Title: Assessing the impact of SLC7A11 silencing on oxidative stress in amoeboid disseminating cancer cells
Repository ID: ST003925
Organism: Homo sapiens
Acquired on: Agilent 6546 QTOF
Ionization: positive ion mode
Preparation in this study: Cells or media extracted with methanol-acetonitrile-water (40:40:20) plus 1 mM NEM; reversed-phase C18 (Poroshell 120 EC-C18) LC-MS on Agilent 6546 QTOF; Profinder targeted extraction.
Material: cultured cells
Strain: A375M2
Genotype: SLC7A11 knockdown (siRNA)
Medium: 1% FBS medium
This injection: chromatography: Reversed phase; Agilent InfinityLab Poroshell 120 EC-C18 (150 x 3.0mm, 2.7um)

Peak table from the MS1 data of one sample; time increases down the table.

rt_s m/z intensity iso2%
750 1282.278 6.7e3 -
750 1329.394 6.2e3 -
751 1022.137 1.7e4 -
751 945.665 1.6e4 -
751 931.487 1.5e4 -
751 1040.238 1.4e4 -
751 1159.914 1.3e4 -
751 1304.402 1.2e4 -
751 1026.835 1.2e4 -
751 854.029 1.1e4 -
751 1175.247 1.1e4 -
751 1140.712 1.0e4 -
751 1459.915 1.0e4 -
751 1155.141 9.9e3 -
751 1160.574 9.9e3 -
751 1299.404 9.7e3 -
751 1026.120 9.2e3 -
751 1304.513 8.9e3 -
751 1175.037 8.7e3 -
751 1162.243 8.5e3 -
751 1039.838 8.3e3 -
751 1302.769 8.2e3 -
751 1142.800 7.9e3 -
751 1141.362 7.8e3 -
751 1182.020 7.6e3 -
751 1143.697 7.6e3 -
751 1063.821 7.0e3 -
751 929.313 6.8e3 -
751 1285.779 6.7e3 -
752 1138.144 1.6e4 -
752 1039.928 1.5e4 -
752 1304.783 1.1e4 -
752 1277.283 9.5e3 -
752 949.479 9.3e3 -
752 1136.809 8.5e3 -
752 1321.649 8.5e3 -
752 1175.474 8.4e3 -
752 1175.360 8.2e3 -
752 1135.859 6.9e3 -
752 1280.289 6.8e3 -
